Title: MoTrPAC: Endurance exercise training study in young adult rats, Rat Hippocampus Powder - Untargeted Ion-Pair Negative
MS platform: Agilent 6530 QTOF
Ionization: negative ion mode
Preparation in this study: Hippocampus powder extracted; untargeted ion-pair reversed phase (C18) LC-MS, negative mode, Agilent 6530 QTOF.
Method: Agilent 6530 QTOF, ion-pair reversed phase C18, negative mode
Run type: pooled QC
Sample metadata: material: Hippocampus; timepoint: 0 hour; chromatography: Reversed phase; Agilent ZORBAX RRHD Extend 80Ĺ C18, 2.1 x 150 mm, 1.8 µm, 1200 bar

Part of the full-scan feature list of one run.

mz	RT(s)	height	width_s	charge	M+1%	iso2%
740.187	615	6.0e3	7	1	38	24
146.966	617	8.7e3	16	-	-	-
1106.581	617	8.4e3	11	1	49	20
422.087	617	7.3e3	7	1	18	-
1150.607	620	1.1e4	7	1	51	26
695.102	623	5.8e3	7	1	25	11
325.066	624	1.7e4	6	1	15	-
673.120	624	1.4e4	7	1	32	10
615.141	624	8.0e3	6	1	27	9
1021.174	624	5.8e3	7	1	49	-
289.068	624	5.0e3	5	-	-	-
629.156	625	2.8e5	6	1	26	7
607.174	625	2.4e5	6	1	27	7
303.084	625	2.4e5	6	1	11	2
955.228	625	8.4e4	6	1	39	12
651.138	625	6.4e4	6	1	25	11
977.210	625	5.2e4	6	1	43	15
285.073	625	4.2e4	6	1	14	2
999.192	625	1.7e4	6	1	40	22
971.197	625	8.7e3	6	1	46	16
645.124	625	8.7e3	6	1	24	15
993.178	625	5.3e3	6	1	43	23
788.139	629	1.6e4	5	1	31	-
766.157	629	6.7e3	5	1	31	-
687.108	630	1.0e4	7	1	24	-
810.122	630	5.5e3	6	1	30	-
462.067	631	2.5e4	7	1	22	-
925.141	631	7.3e3	5	1	38	13
484.049	632	1.7e4	7	1	19	5
947.123	632	7.3e3	6	1	39	16
969.105	632	5.1e3	5	1	48	-
691.276	633	7.3e4	5	1	46	12
408.130	633	1.9e4	7	1	29	-
713.258	633	9.8e3	6	1	42	17
345.135	633	9.4e3	7	1	26	-
852.171	633	6.9e3	5	1	44	23
445.060	633	6.7e3	7	1	34	13
427.138	633	5.3e3	8	1	27	-
430.112	634	6.1e3	7	1	20	-
146.966	637	1.2e4	14	-	-	-
579.027	638	2.4e4	7	1	17	5
601.009	638	7.0e3	7	1	17	-
686.142	640	1.5e4	6	1	26	10
806.131	643	9.7e3	7	1	34	11
784.150	644	3.2e4	7	1	33	12
991.210	644	1.1e4	8	1	49	20
1013.191	644	5.2e3	7	1	43	25
663.114	649	1.9e4	5	1	25	8
320.062	649	1.2e4	7	1	14	-
685.096	649	9.1e3	5	1	22	11
849.040	651	1.2e4	7	1	27	9
871.022	651	5.6e3	8	1	36	11
505.989	652	2.3e4	8	1	16	-
527.971	654	6.4e3	10	1	17	-
652.045	658	5.2e3	7	1	22	10
130.944	672	5.9e3	54	-	-	-
124.984	673	1.4e4	21	-	-	-
1124.087	675	7.6e3	9	1	43	25
326.193	676	1.6e4	56	-	-	-
1071.175	677	7.9e4	7	1	43	21
1093.157	677	3.3e4	7	1	47	23
1115.138	677	1.8e4	7	1	39	18
1137.120	677	9.6e3	8	1	41	19
1159.102	677	5.7e3	8	1	47	26
766.106	682	1.8e5	6	1	26	11
788.088	682	5.2e4	7	1	28	12
895.047	683	1.6e4	7	1	27	15
810.069	683	1.5e4	7	1	31	13
873.064	683	1.4e4	6	1	30	13
1065.001	683	7.2e3	7	1	31	20
1149.979	683	6.3e3	6	1	25	15
808.118	690	6.5e3	8	1	44	-
212.980	701	6.0e3	6	-	-	-
402.298	714	7.4e3	10	1	28	-
399.323	714	7.4e3	10	1	29	9
473.218	808	2.8e4	6	1	27	-
59.015	808	6.8e3	8	-	-	-
558.328	808	6.7e3	7	1	36	-
447.135	814	5.5e3	6	-	-	-
448.174	819	5.5e3	6	-	-	-
537.343	824	6.0e3	7	1	38	-
542.334	826	3.6e5	7	1	32	7
539.359	826	3.0e5	7	1	34	7
61.989	826	1.3e5	8	-	-	-
1019.702	826	1.7e4	5	1	66	31
146.966	826	1.2e4	31	-	-	-
515.314	826	6.3e3	6	1	42	36
621.361	826	5.5e3	7	1	45	-
59.015	835	6.1e3	18	-	-	-
124.984	842	8.6e3	35	-	-	-
982.990	845	2.0e5	4	1	21	4
980.015	845	2.0e5	4	1	23	4
1040.040	845	8.5e3	5	1	33	-
470.261	848	1.1e4	20	-	-	-
980.994	852	6.5e3	27	-	-	-
741.786	854	5.0e3	9	-	-	-
654.399	855	7.4e3	6	1	35	14
146.962	856	9.5e3	18	-	-	-
470.248	859	1.4e4	20	-	-	-
690.018	861	6.0e3	8	1	27	-
265.142	862	2.4e5	4	1	14	5
529.341	862	1.2e5	4	1	28	13
531.291	862	3.4e4	4	1	31	15
732.496	862	3.1e4	4	1	45	21
350.117	862	2.8e4	7	1	15	6
716.500	862	2.7e4	7	1	44	18
553.272	862	1.8e4	4	1	33	-
660.440	862	1.5e4	4	1	31	-
435.092	862	1.3e4	8	1	18	-
638.248	862	1.1e4	4	1	26	-
723.224	862	9.9e3	4	1	30	-
520.068	862	9.6e3	8	-	-	-
347.143	862	7.9e3	7	-	-	-
808.199	862	6.8e3	4	1	28	-
893.175	862	5.4e3	4	-	-	-
605.043	863	8.3e3	8	1	20	14
297.145	864	3.2e4	10	-	-	-
561.342	867	1.6e4	10	1	27	-
298.148	867	6.3e3	10	-	-	-
983.974	868	6.0e3	11	-	-	-
382.120	868	5.8e3	10	-	-	-
871.999	869	5.8e3	4	1	29	-
572.294	869	5.5e3	5	1	42	29
983.994	875	5.8e3	15	-	-	-
481.291	876	5.8e3	6	1	38	-
980.013	877	1.9e4	15	1	26	-
481.300	877	7.8e3	7	-	-	-
651.079	879	8.0e3	11	1	23	-
393.172	879	7.0e3	11	-	-	-
496.303	879	5.0e3	13	-	-	-
311.169	880	1.1e5	11	1	20	6
575.374	880	3.7e4	11	1	35	13
396.146	880	1.9e4	11	1	21	8
421.227	880	1.9e4	6	-	-	-
481.124	880	9.9e3	11	1	28	-
146.966	880	8.8e3	15	-	-	-
361.187	880	7.8e3	6	1	28	-
301.166	880	7.8e3	6	1	30	-
808.595	880	7.5e3	15	-	-	-
566.101	880	7.2e3	11	1	24	-
645.326	880	5.6e3	7	1	54	33
623.344	880	4.9e3	8	1	56	-
124.984	881	7.8e3	15	-	-	-
736.057	881	5.2e3	11	1	27	-
643.287	883	1.6e4	6	1	41	-
953.446	883	5.9e3	8	1	51	35
982.988	884	2.2e4	15	-	-	-
555.274	884	1.3e4	5	-	-	-
531.272	884	7.9e3	4	-	-	-
959.195	884	5.9e3	7	1	39	-
619.286	885	2.8e5	6	1	32	8
704.262	885	3.9e4	6	1	38	9
701.288	885	1.8e4	6	1	40	10
789.239	885	1.5e4	7	1	33	9
874.217	885	8.5e3	7	-	-	-
568.263	886	8.7e4	5	1	32	6
653.240	886	1.8e4	5	1	33	-
675.222	886	7.7e3	5	1	42	-
590.245	886	5.8e3	5	1	35	-
1188.553	886	5.1e3	5	1	60	28
325.160	890	1.1e5	8	1	26	6
589.345	890	2.8e4	8	1	38	-
831.470	890	6.0e3	6	-	-	-
983.921	890	5.7e3	10	-	-	-
407.157	890	5.6e3	8	1	25	-
875.492	890	5.1e3	6	-	-	-
61.985	891	6.6e4	10	-	-	-
293.157	891	1.1e4	5	1	13	-
653.252	891	8.7e3	6	1	49	-
59.010	891	6.4e3	10	-	-	-
743.423	891	5.6e3	5	1	39	-
787.445	891	5.6e3	6	1	54	-
507.235	891	5.2e3	5	-	-	-
868.454	891	5.2e3	9	1	50	24
665.045	891	5.0e3	8	1	29	-
501.244	892	1.3e4	10	-	-	-
585.212	892	9.7e3	10	-	-	-
124.975	893	8.6e3	10	-	-	-
410.131	894	1.5e4	9	-	-	-
495.103	894	7.5e3	9	-	-	-
578.297	894	6.2e3	8	1	34	-
580.074	894	5.7e3	9	-	-	-
972.298	895	1.1e4	6	1	52	18
524.239	896	1.0e5	10	1	32	6
609.210	896	2.1e4	10	1	33	8
606.236	896	1.1e4	8	1	33	-
694.181	896	8.4e3	10	1	33	-
552.232	896	6.4e3	6	1	41	-
850.405	896	6.2e3	9	1	65	-
779.153	896	6.1e3	10	1	33	-
629.274	897	2.5e4	6	1	35	8
626.300	897	2.3e4	5	1	36	9
483.237	897	9.8e3	5	1	34	-
606.276	898	2.0e4	5	1	28	-
718.417	901	1.9e4	4	-	-	-
603.350	901	1.6e4	7	1	26	-
522.284	901	8.7e3	8	1	33	-
594.269	902	7.1e3	5	1	32	-
509.288	903	4.2e4	5	1	28	6
339.200	903	3.8e4	5	1	24	8
581.321	903	2.1e4	5	1	32	9
578.346	903	1.6e4	5	1	38	8
603.403	903	8.7e3	4	1	38	-
124.984	903	7.4e3	5	-	-	-
572.300	903	6.4e3	4	1	29	-
424.178	904	5.4e3	5	-	-	-
979.941	907	1.7e4	5	1	24	6
326.168	907	1.1e4	5	-	-	-
146.955	908	1.8e4	5	-	-	-
522.244	908	1.4e4	5	1	30	-
727.220	908	9.5e3	5	-	-	-
897.161	908	6.3e3	5	1	36	-
636.302	908	6.1e3	5	1	33	-
956.045	908	5.5e3	5	1	31	-
557.279	909	8.3e4	5	1	29	7
554.304	909	6.2e4	5	1	32	6
642.249	909	1.5e4	5	1	26	-
812.191	909	9.8e3	5	1	27	10
639.275	909	7.1e3	5	1	34	-
124.975	909	6.8e3	5	-	-	-
1052.571	909	5.3e3	5	1	58	26
509.249	910	4.1e4	4	1	27	-
594.221	910	9.0e3	4	1	32	-
325.159	910	5.7e3	5	-	-	-
572.260	910	5.4e3	5	1	45	-
668.314	914	1.2e4	5	1	30	-
524.319	914	1.2e4	5	1	25	-
255.233	914	9.5e3	6	1	20	-
838.269	914	6.7e3	5	1	35	17
923.246	914	5.9e3	5	1	32	-
563.272	914	5.9e3	6	-	-	-
583.337	915	8.6e4	6	1	28	7
580.362	915	6.6e4	7	1	31	-
544.328	915	1.2e4	6	1	35	-
753.291	915	9.6e3	5	1	27	10
665.341	915	6.4e3	6	-	-	-
479.298	915	6.3e3	6	-	-	-
662.365	915	5.9e3	6	-	-	-
687.384	915	5.7e3	7	1	46	-
452.279	917	3.0e4	7	1	22	5
528.311	917	1.3e4	7	1	41	22
1079.670	917	7.8e3	6	-	-	-
59.015	917	5.7e3	19	-	-	-
537.255	917	5.4e3	9	-	-	-
437.291	918	1.5e4	6	1	27	-
772.550	918	8.4e3	6	1	46	-
947.611	918	7.2e3	7	1	62	-
554.347	919	3.0e5	7	1	31	6
557.321	919	2.9e5	8	1	27	6
1052.654	919	5.1e4	7	1	56	19
642.299	919	2.8e4	10	1	29	9
636.350	919	2.6e4	7	1	33	10
639.324	919	2.3e4	8	1	31	8
1137.630	919	1.8e4	7	1	65	23
1049.678	919	1.7e4	6	1	58	22
722.534	919	1.1e4	6	1	49	-
480.309	919	7.4e3	8	-	-	-
227.202	919	7.2e3	6	1	19	-
727.276	920	1.2e4	10	1	34	7
721.327	920	5.5e3	8	1	38	-
812.253	921	1.4e4	11	1	36	13
897.231	921	1.0e4	11	1	30	10
982.209	921	7.1e3	12	1	37	12
281.249	921	5.7e3	7	1	17	-
550.335	922	7.4e3	8	1	39	-
973.626	923	6.3e3	6	1	48	26
478.294	924	3.2e4	7	1	25	-
1078.668	924	1.4e4	7	-	-	-
563.273	924	7.8e3	7	1	24	-
580.362	925	9.4e4	8	1	35	8
665.341	925	9.5e3	8	1	37	16
662.365	925	8.6e3	9	1	47	21
1163.647	925	6.6e3	7	1	58	20
583.337	926	1.2e5	8	1	30	6
668.315	926	1.5e4	9	1	38	10
753.292	926	8.9e3	10	1	33	-
1104.684	926	7.5e3	6	1	75	21
774.566	926	7.4e3	5	1	57	-
146.966	927	3.0e4	25	-	-	-
838.269	927	1.2e4	9	1	31	10
253.217	927	9.1e3	7	-	-	-
1008.224	927	6.3e3	10	1	27	10
982.991	928	2.1e4	139	-	-	-
848.582	928	1.3e4	5	1	50	15
409.236	928	1.2e4	6	1	24	-
923.247	928	7.7e3	10	1	31	12
822.568	928	7.3e3	5	1	44	-
327.233	929	4.9e4	6	1	28	3
412.211	929	1.6e4	6	1	27	-
677.455	929	6.1e3	5	1	48	-
599.321	930	4.8e4	5	1	30	10
640.347	931	9.5e3	7	1	41	-
684.299	931	7.6e3	6	1	39	-
653.456	932	6.0e3	5	1	41	-
436.284	933	1.7e4	6	-	-	-
824.582	933	1.4e4	6	1	55	18
303.234	934	5.1e5	6	1	24	3
388.211	934	8.1e4	7	1	22	4
473.283	934	6.2e4	6	1	30	5
385.236	934	4.4e4	8	1	22	5
470.214	934	1.4e4	7	1	28	-
711.459	934	1.4e4	5	1	44	17
467.240	934	1.2e4	7	1	27	-
798.566	934	1.0e4	7	1	49	21
737.488	934	6.6e3	7	1	45	16
552.217	934	5.0e3	7	1	28	-
629.455	935	1.3e5	6	1	45	11
607.473	935	7.2e4	6	1	46	12
714.433	935	1.8e4	5	1	43	15
955.676	935	1.4e4	5	1	61	27
473.189	935	1.1e4	6	1	23	-
524.300	936	1.9e4	6	1	26	6
788.520	938	6.4e3	5	1	42	-
601.418	938	6.4e3	6	1	37	-
462.299	939	1.1e5	7	1	26	6
547.277	939	2.7e4	7	1	25	4
605.455	939	2.6e4	5	1	43	-
632.255	939	1.6e4	8	1	27	8
717.232	939	1.2e4	8	1	32	-
802.209	939	9.9e3	8	1	34	9
544.301	939	8.9e3	8	1	30	-
887.187	939	7.8e3	8	1	32	-
972.164	939	6.7e3	8	1	34	13
1057.141	939	5.5e3	9	1	37	11
279.233	940	9.9e4	5	1	19	-
581.455	940	1.8e4	5	1	38	-
361.236	940	1.7e4	7	1	24	7
559.473	940	1.3e4	5	1	40	11
446.214	940	6.8e3	6	1	22	-
443.240	940	5.5e3	7	1	29	-
364.211	941	1.9e4	6	1	20	-
329.249	945	7.2e3	6	-	-	-
586.355	948	6.2e3	9	-	-	-
59.015	949	5.3e3	16	-	-	-
1081.719	952	5.4e3	18	1	9	-
911.764	953	6.3e3	18	-	-	-
996.742	954	5.8e3	17	1	10	-
741.809	955	5.8e3	18	-	-	-
565.288	957	1.5e4	6	1	25	9
650.265	957	8.5e3	5	1	22	9
735.243	957	7.4e3	6	1	29	-
820.221	957	5.4e3	6	1	41	-
480.310	958	5.5e4	7	1	28	6
1003.673	959	6.9e3	5	1	59	20
585.353	960	1.8e5	10	1	29	6
670.330	960	2.7e4	11	1	33	11
582.378	961	1.3e5	8	1	30	7
840.285	961	2.2e4	12	1	30	10
925.262	961	1.6e4	12	1	33	10
755.307	961	1.6e4	11	1	32	9
1108.716	961	1.4e4	6	1	63	24
667.356	961	1.1e4	11	1	38	9
664.381	961	9.9e3	10	1	41	13
1193.693	961	7.9e3	6	1	60	24
1095.217	962	9.5e3	14	1	36	-
1180.194	962	7.8e3	14	1	31	-
863.575	962	6.2e3	6	1	62	17
255.233	963	2.9e5	6	1	17	2
511.473	963	5.9e4	6	1	34	10
778.597	963	4.4e4	6	1	47	14
340.211	963	2.6e4	8	1	20	-
337.236	963	2.6e4	8	1	22	3
1010.240	963	1.2e4	13	1	32	12
615.458	963	9.8e3	5	1	50	8
419.239	963	8.0e3	8	1	21	-
860.600	963	7.3e3	6	1	67	16
618.434	963	5.2e3	6	1	44	-
533.455	964	4.0e4	6	1	35	9
422.214	965	9.0e3	9	1	26	-
611.368	966	7.1e3	9	1	44	-
559.470	969	9.4e3	6	1	41	12
804.613	970	1.2e4	8	1	58	19
537.489	970	1.0e4	7	1	41	-
281.249	971	3.0e5	6	1	20	2
366.227	971	3.6e4	8	1	21	4
363.252	971	3.0e4	8	1	31	4
331.264	971	2.3e4	6	1	23	4
445.255	971	9.0e3	9	-	-	-
635.503	971	6.8e3	7	1	63	-
563.505	972	6.2e4	6	1	42	9
585.486	972	4.8e4	6	1	45	9
448.230	972	1.2e4	8	1	24	-
667.490	972	1.0e4	6	1	48	16
670.464	972	7.5e3	7	1	41	11
889.723	972	5.1e3	5	1	52	19
464.314	977	2.2e4	7	1	29	5
719.247	977	5.0e3	7	1	40	-
549.292	978	5.7e3	8	1	26	-
1166.696	982	6.0e3	52	-	-	-
911.764	983	6.8e3	54	-	-	-
1081.719	984	6.1e3	53	-	-	-
741.809	986	5.7e3	61	-	-	-
470.262	987	6.7e3	9	1	35	19
996.742	988	6.7e3	55	-	-	-
1062.020	992	1.4e4	10	2	103	-
1073.010	992	6.4e3	9	2	104	-
978.595	993	2.2e4	7	1	60	22
915.598	993	1.3e4	7	1	80	32
826.787	995	6.2e3	61	-	-	-
535.223	1020	5.0e3	9	-	-	-
